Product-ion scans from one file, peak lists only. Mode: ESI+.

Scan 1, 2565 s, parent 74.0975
|m/z|intensity|
|---|---|
|42.0341|10|
|44.0496|23|
|45.0581|9|
|45.1130|3|
|46.0657|100|
|46.0970|1|
|46.1944|1|
|49.9860|1|
|56.9338|4|
|74.0964|5|

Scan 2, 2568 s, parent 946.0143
|m/z|intensity|
|---|---|
|86.0953|1|
|102.0548|1|
|171.1108|1|
|259.0899|1|
|260.0820|1|
|411.1647|1|
|477.1911|1|
|558.2265|2|
|602.4026|1|
|626.2974|1|
|745.4550|2|
|778.4080|1|
|815.7806|1|
|831.0069|1|
|846.0827|1|
|872.9734|1|
|938.0085|1|
|946.0105|100|

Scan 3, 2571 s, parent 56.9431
|m/z|intensity|
|---|---|
|42.0346|5|
|43.0378|7|
|56.9428|100|

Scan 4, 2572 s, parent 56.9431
|m/z|intensity|
|---|---|
|41.0267|5|
|41.0391|3|
|42.0339|6|
|56.9423|100|

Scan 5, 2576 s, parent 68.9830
|m/z|intensity|
|---|---|
|41.0027|100|
|41.0239|7|
|41.0376|21|

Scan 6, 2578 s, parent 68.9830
|m/z|intensity|
|---|---|
|41.0388|100|
|42.0333|60|
|53.9405|33|
|65.9647|34|
|68.9796|3|

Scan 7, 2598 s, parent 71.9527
|m/z|intensity|
|---|---|
|40.0123|1|
|40.0167|2|
|40.0877|2|
|40.4187|2|
|42.0345|29|
|42.0594|2|
|43.0537|8|
|55.0544|21|
|55.9349|16|
|55.9575|28|
|56.0504|1|
|56.0765|3|
|57.0575|20|
|71.9512|100|

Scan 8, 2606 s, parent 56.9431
|m/z|intensity|
|---|---|
|41.0259|9|
|56.9424|100|

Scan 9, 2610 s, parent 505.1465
|m/z|intensity|
|---|---|
|72.9374|2|
|113.9634|43|
|154.9905|24|
|161.9697|4|
|193.9201|85|
|234.9465|23|
|253.1949|2|
|270.1963|5|
|271.2010|3|
|325.1230|5|
|343.1345|86|
|344.1351|8|
|384.1596|8|
|391.1434|5|
|423.0908|100|
|424.0936|10|
|432.1704|2|
|464.1234|6|

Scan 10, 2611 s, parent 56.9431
|m/z|intensity|
|---|---|
|55.9346|100|
|56.0498|21|
|56.9424|25|
|56.9649|11|
|57.0510|3|

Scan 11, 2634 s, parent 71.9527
|m/z|intensity|
|---|---|
|42.0391|4|
|53.0385|4|
|55.9337|8|
|55.9568|14|
|56.0512|11|
|57.0572|26|
|71.9520|100|

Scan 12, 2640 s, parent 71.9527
|m/z|intensity|
|---|---|
|42.0342|15|
|43.0550|4|
|55.0532|3|
|55.9347|37|
|55.9576|15|
|56.0489|7|
|57.0578|10|
|59.0900|2|
|71.9520|100|

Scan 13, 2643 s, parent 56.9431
|m/z|intensity|
|---|---|
|55.9347|100|
|56.0494|10|
|56.9424|30|
|56.9650|21|
|57.0435|1|

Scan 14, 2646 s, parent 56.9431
|m/z|intensity|
|---|---|
|55.9348|100|
|56.0498|14|
|56.9422|34|
|56.9648|14|

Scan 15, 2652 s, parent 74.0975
|m/z|intensity|
|---|---|
|42.0338|9|
|44.0501|88|
|44.0732|2|
|45.0579|17|
|46.0659|100|
|46.0979|1|
|55.9464|4|
|56.9347|6|
|57.9513|5|
|74.0963|91|

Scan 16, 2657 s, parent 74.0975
|m/z|intensity|
|---|---|
|42.0345|6|
|44.0501|33|
|44.0752|1|
|45.0585|2|
|46.0656|100|
|46.0918|2|
|46.3516|1|
|49.9875|5|
|56.9344|7|
|74.0967|23|

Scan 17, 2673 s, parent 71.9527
|m/z|intensity|
|---|---|
|42.0348|9|
|53.0400|3|
|55.9347|9|
|55.9569|3|
|56.0502|3|
|57.0577|15|
|71.9518|100|

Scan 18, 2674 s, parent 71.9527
|m/z|intensity|
|---|---|
|40.0022|1|
|40.0389|3|
|42.0339|5|
|44.0493|11|
|53.9388|1|
|55.0537|4|
|55.9348|19|
|55.9565|20|
|56.4420|1|
|57.0567|14|
|57.4182|1|
|70.0644|5|
|71.9516|100|

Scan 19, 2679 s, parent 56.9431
|m/z|intensity|
|---|---|
|41.0379|4|
|56.9420|100|

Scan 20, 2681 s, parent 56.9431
|m/z|intensity|
|---|---|
|42.0090|4|
|42.0343|12|
|54.9372|7|
|56.9426|100|

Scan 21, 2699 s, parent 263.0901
|m/z|intensity|
|---|---|
|56.9631|10|
|69.0707|19|
|71.0834|13|
|91.0536|22|
|95.0846|17|
|111.0457|17|
|135.0397|11|
|157.8736|22|
|159.0605|15|
|161.1295|13|
|173.9648|13|
|175.0966|13|
|201.0741|12|
|201.8616|11|
|203.1063|22|
|221.0657|34|
|231.0098|14|
|263.0899|100|

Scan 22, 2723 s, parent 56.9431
|m/z|intensity|
|---|---|
|41.0250|4|
|54.9378|4|
|56.9427|100|

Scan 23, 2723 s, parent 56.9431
|m/z|intensity|
|---|---|
|55.9347|100|
|56.0502|13|
|56.9420|28|
|56.9651|14|
|57.0536|1|

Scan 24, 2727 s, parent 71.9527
|m/z|intensity|
|---|---|
|42.0353|4|
|55.0177|6|
|55.9342|19|
|55.9571|27|
|56.0504|7|
|57.0574|24|
|70.0625|1|
|71.9515|100|

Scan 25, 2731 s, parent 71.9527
|m/z|intensity|
|---|---|
|40.0061|1|
|42.0349|12|
|44.0500|8|
|44.9794|4|
|51.0241|6|
|55.0497|2|
|55.9341|5|
|55.9551|5|
|57.0578|14|
|57.0866|1|
|70.0654|1|
|71.9517|100|

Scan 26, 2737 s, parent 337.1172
|m/z|intensity|
|---|---|
|56.9656|68|
|79.0515|84|
|167.1070|55|
|195.0933|64|
|197.0108|52|
|204.0918|60|
|205.1207|72|
|233.0593|91|
|235.1649|78|
|242.8966|71|
|245.8953|58|
|248.9873|75|
|265.1089|76|
|277.1855|100|
|279.1214|97|
|296.0930|72|
|309.1040|72|
|310.1058|71|

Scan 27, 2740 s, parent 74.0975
|m/z|intensity|
|---|---|
|40.0180|14|
|41.0235|15|
|42.0341|64|
|42.0588|3|
|44.0501|64|
|44.0842|6|
|46.0660|100|
|46.1319|1|
|46.4466|1|
|49.9875|32|
|58.0281|2|
|74.0961|65|

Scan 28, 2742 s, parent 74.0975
|m/z|intensity|
|---|---|
|42.0342|8|
|44.0505|35|
|44.0746|2|
|45.0576|23|
|46.0656|100|
|46.3071|1|
|50.5185|1|
|55.9355|4|
|56.9346|5|
|57.9509|5|
|74.0963|23|

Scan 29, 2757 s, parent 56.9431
|m/z|intensity|
|---|---|
|55.9347|100|
|56.0500|14|
|56.9424|37|
|56.9648|9|

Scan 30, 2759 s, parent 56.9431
|m/z|intensity|
|---|---|
|42.0344|4|
|56.9422|100|

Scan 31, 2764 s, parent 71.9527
|m/z|intensity|
|---|---|
|40.0527|3|
|40.1952|1|
|42.0329|3|
|43.0177|4|
|53.2054|1|
|55.0538|2|
|55.9341|26|
|55.9573|16|
|57.0576|29|
|57.4323|3|
|71.9516|100|

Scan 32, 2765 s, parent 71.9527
|m/z|intensity|
|---|---|
|42.0338|1|
|44.0139|4|
|55.0550|6|
|55.9343|5|
|55.9569|23|
|56.0478|2|
|56.2280|3|
|56.9338|2|
|57.0579|11|
|57.0862|1|
|71.9518|100|

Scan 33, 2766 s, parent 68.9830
|m/z|intensity|
|---|---|
|41.0219|92|
|41.0379|100|
|42.0329|42|
|65.9618|9|

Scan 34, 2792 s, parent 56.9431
|m/z|intensity|
|---|---|
|55.9346|100|
|56.0499|16|
|56.9415|23|
|56.9655|15|
|57.0529|3|

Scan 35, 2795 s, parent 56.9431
|m/z|intensity|
|---|---|
|55.9347|100|
|56.0497|19|
|56.9422|43|
|56.9646|12|
|57.0519|5|

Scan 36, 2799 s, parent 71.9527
|m/z|intensity|
|---|---|
|40.0916|1|
|40.4292|2|
|42.0356|8|
|44.0498|6|
|53.0391|6|
|55.9347|27|
|55.9570|8|
|56.0496|6|
|57.0575|15|
|71.9519|100|

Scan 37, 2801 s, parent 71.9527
|m/z|intensity|
|---|---|
|40.0630|1|
|40.2194|2|
|42.0340|27|
|44.0492|25|
|53.9377|4|
|55.0568|2|
|55.9347|12|
|55.9562|8|
|56.0496|15|
|57.0585|35|
|57.0844|1|
|57.0977|2|
|71.9518|100|

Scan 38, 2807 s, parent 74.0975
|m/z|intensity|
|---|---|
|41.0389|17|
|41.9574|7|
|42.0347|2|
|44.0208|3|
|44.0500|41|
|45.0566|4|
|46.0384|20|
|46.0656|100|
|46.0895|2|
|46.5084|3|
|49.9883|35|
|56.9344|13|
|57.9328|1|
|74.0947|2|

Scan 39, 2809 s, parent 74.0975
|m/z|intensity|
|---|---|
|42.0351|24|
|44.0515|10|
|46.0661|100|
|56.0583|1|
|56.9351|18|
|74.0967|30|

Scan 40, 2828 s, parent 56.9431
|m/z|intensity|
|---|---|
|42.0346|3|
|56.9418|100|

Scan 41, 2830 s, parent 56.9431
|m/z|intensity|
|---|---|
|55.9347|100|
|56.0497|11|
|56.9429|25|
|56.9653|14|
|57.0526|1|

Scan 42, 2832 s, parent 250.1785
|m/z|intensity|
|---|---|
|68.9419|20|
|83.0840|16|
|98.9855|12|
|109.0264|10|
|134.0673|8|
|137.0395|23|
|147.8539|31|
|149.0266|6|
|158.8673|16|
|159.8679|10|
|187.8524|33|
|188.9056|45|
|189.1240|14|
|204.9184|14|
|207.0934|12|
|214.9412|9|
|222.1249|13|
|250.1762|100|

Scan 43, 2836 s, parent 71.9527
|m/z|intensity|
|---|---|
|40.0212|2|
|40.0646|1|
|40.6282|1|
|42.0378|11|
|43.9505|3|
|44.0503|6|
|45.0337|4|
|53.8579|2|
|55.9349|3|
|55.9573|11|
|57.0561|3|
|71.9516|100|

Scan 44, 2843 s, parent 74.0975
|m/z|intensity|
|---|---|
|42.0335|2|
|44.0496|32|
|45.0578|15|
|46.0657|100|
|46.2020|2|
|55.9342|13|
|56.0501|5|
|56.9359|27|
|57.9335|6|
|58.0654|11|
|67.0877|2|
|74.0959|32|

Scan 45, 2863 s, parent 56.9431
|m/z|intensity|
|---|---|
|41.0396|5|
|56.9420|100|

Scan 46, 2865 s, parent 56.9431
|m/z|intensity|
|---|---|
|55.9346|100|
|55.9805|2|
|56.0500|15|
|56.9420|37|
|56.9650|16|
|56.9962|1|
|57.0529|4|

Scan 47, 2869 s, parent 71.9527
|m/z|intensity|
|---|---|
|40.1999|1|
|42.0350|2|
|53.0390|2|
|55.0554|15|
|55.9347|27|
|55.9574|15|
|57.0547|1|
|57.0705|1|
|71.9518|100|

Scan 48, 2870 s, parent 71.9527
|m/z|intensity|
|---|---|
|40.0281|1|
|42.0333|5|
|44.0504|2|
|55.9357|6|
|55.9578|13|
|56.0497|5|
|57.0573|12|
|70.0647|6|
|71.9518|100|

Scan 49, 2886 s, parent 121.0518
|m/z|intensity|
|---|---|
|44.9887|2|
|51.0198|3|
|52.0153|9|
|53.0350|1|
|60.9824|2|
|62.9780|2|
|65.0360|2|
|67.0257|30|
|77.0102|2|
|77.0350|85|
|78.0436|1|
|91.0506|27|
|93.0665|14|
|94.0360|100|
|105.0637|2|

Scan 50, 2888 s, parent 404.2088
|m/z|intensity|
|---|---|
|43.0130|1|
|57.0288|4|
|61.0233|2|
|69.0279|10|
|81.0272|2|
|83.0434|3|
|85.0223|3|
|91.0331|2|
|93.0631|2|
|105.0635|100|
|106.0669|2|
|111.0373|4|
|119.0420|2|
|121.0580|49|
|122.0615|1|
|129.0476|9|
|147.0581|8|
|267.1154|2|

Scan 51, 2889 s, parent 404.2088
|m/z|intensity|
|---|---|
|57.0286|2|
|61.0233|2|
|69.0281|14|
|81.0275|2|
|83.0432|2|
|85.0222|2|
|87.0380|2|
|91.0326|1|
|93.0640|2|
|99.0374|1|
|105.0636|100|
|106.0668|3|
|111.0373|4|
|119.0421|3|
|121.0579|50|
|129.0474|11|
|147.0580|6|
|267.1137|2|

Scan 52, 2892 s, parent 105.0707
|m/z|intensity|
|---|---|
|41.0364|2|
|51.0198|33|
|53.0351|2|
|55.0517|1|
|60.9835|1|
|65.0349|7|
|77.0349|100|
|79.0505|33|
|103.0501|16|

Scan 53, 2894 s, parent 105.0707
|m/z|intensity|
|---|---|
|46.9855|2|
|51.0216|21|
|53.0361|2|
|65.0361|2|
|76.9309|1|
|77.0364|100|
|77.0765|2|
|79.0521|32|
|103.0518|15|
|105.0678|15|

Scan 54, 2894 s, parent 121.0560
|m/z|intensity|
|---|---|
|40.0173|1|
|43.0280|3|
|51.0215|3|
|52.0170|10|
|55.9331|1|
|65.0381|1|
|67.0272|33|
|74.9995|1|
|77.0128|1|
|77.0367|32|
|79.0508|3|
|91.0516|21|
|93.0670|6|
|94.0377|100|

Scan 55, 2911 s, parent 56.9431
|m/z|intensity|
|---|---|
|41.0403|9|
|56.9420|100|

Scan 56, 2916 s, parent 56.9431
|m/z|intensity|
|---|---|
|55.9347|100|
|56.0496|18|
|56.9420|34|
|56.9646|29|
|57.0532|3|
|57.0730|1|

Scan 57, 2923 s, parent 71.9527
|m/z|intensity|
|---|---|
|40.3964|3|
|42.0339|14|
|43.0176|6|
|43.9518|4|
|44.0505|19|
|55.0548|5|
|55.9346|23|
|55.9569|6|
|56.0401|2|
|56.0506|18|
|56.0791|1|
|56.9340|4|
|57.0565|12|
|71.9517|100|

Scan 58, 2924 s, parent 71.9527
|m/z|intensity|
|---|---|
|40.0343|1|
|44.0484|3|
|55.0542|3|
|55.9339|4|
|55.9576|6|
|56.0490|7|
|57.0578|15|
|70.0669|9|
|71.9518|100|

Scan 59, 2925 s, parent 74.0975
|m/z|intensity|
|---|---|
|41.9579|8|
|42.0334|18|
|44.0052|2|
|44.0498|60|
|45.0567|2|
|46.0359|4|
|46.0655|100|
|56.9349|36|
|56.9416|24|
|57.9347|6|
|74.0964|34|

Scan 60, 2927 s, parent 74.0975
|m/z|intensity|
|---|---|
|40.0194|4|
|42.0355|6|
|44.0500|48|
|44.0744|2|
|44.9960|4|
|45.0577|12|
|46.0656|100|
|56.9340|7|
|58.0417|6|
|74.0959|41|

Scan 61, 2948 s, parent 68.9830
|m/z|intensity|
|---|---|
|41.0265|27|
|41.0376|53|
|42.0332|100|
|65.9649|66|
|65.9871|5|

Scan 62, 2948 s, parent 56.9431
|m/z|intensity|
|---|---|
|55.9346|100|
|56.0497|17|
|56.9414|21|
|56.9653|11|

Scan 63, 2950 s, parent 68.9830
|m/z|intensity|
|---|---|
|40.0172|34|
|41.0388|32|
|42.0333|100|
|52.9405|84|

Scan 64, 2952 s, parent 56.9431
|m/z|intensity|
|---|---|
|41.0259|4|
|41.0397|9|
|56.9421|100|

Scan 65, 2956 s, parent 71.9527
|m/z|intensity|
|---|---|
|40.0586|2|
|43.9522|4|
|53.0386|5|
|55.0525|1|
|55.9348|14|
|55.9563|2|
|56.0503|1|
|57.0572|15|
|71.9524|100|

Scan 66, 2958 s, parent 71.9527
|m/z|intensity|
|---|---|
|40.2048|1|
|41.0389|6|
|42.0345|5|
|44.0495|7|
|55.0552|7|
|55.9352|13|
|55.9570|9|
|56.0493|13|
|56.0744|1|
|57.0581|21|
|71.9520|100|

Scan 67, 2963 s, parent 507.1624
|m/z|intensity|
|---|---|
|113.9630|40|
|114.9681|2|
|119.0858|2|
|154.9890|14|
|193.9202|100|
|194.9176|2|
|202.9946|2|
|203.1790|2|
|234.9473|30|
|235.9446|3|
|255.2101|4|
|331.2242|3|
|345.1507|55|
|346.1514|6|
|386.1501|2|
|425.1065|40|
|426.1088|6|
|466.1394|2|

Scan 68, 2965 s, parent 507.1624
|m/z|intensity|
|---|---|
|43.0192|2|
|76.0208|2|
|105.0716|2|
|113.9633|41|
|154.9900|25|
|170.9415|2|
|193.9194|100|
|202.9970|3|
|234.9472|33|
|295.2809|3|
|345.1497|55|
|346.1555|3|
|368.1410|2|
|425.1072|45|
|426.1072|5|
|434.1849|2|
|436.7168|2|
|466.1331|3|

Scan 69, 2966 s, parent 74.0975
|m/z|intensity|
|---|---|
|41.9581|5|
|42.0350|8|
|44.0498|15|
|44.9562|2|
|45.0568|2|
|46.0656|100|
|49.9868|5|
|56.9346|16|
|56.9549|1|
|74.0975|25|

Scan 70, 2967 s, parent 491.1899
|m/z|intensity|
|---|---|
|136.9213|29|
|147.1187|3|
|177.9467|77|
|178.9525|5|
|193.1123|2|
|201.0994|4|
|219.8704|3|
|254.1971|3|
|255.2107|4|
|329.1763|2|
|389.2576|5|
|395.1499|3|
|399.0043|2|
|409.1352|100|
|410.1379|15|
|428.1237|3|
|444.8687|2|
|450.1606|6|

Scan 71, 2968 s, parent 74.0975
|m/z|intensity|
|---|---|
|41.0260|3|
|41.9585|9|
|42.0343|23|
|42.0578|1|
|44.0497|32|
|44.0698|1|
|44.1483|2|
|46.0281|2|
|46.0661|100|
|46.1648|2|
|56.9346|13|
|57.9359|11|
|74.0984|4|

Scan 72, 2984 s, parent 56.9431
|m/z|intensity|
|---|---|
|55.0423|8|
|56.9415|100|

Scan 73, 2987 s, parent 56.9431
|m/z|intensity|
|---|---|
|54.9368|2|
|55.0419|8|
|56.9422|100|

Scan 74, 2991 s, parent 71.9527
|m/z|intensity|
|---|---|
|40.0454|1|
|41.0374|2|
|42.0341|12|
|42.0488|1|
|42.0585|1|
|55.0555|6|
|55.9350|8|
|55.9572|21|
|57.0550|10|
|57.0783|1|
|71.9518|100|

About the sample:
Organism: Homo sapiens
MS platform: 6545 Q-TOF LC/MS
This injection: dose: 25 uL injection
Study: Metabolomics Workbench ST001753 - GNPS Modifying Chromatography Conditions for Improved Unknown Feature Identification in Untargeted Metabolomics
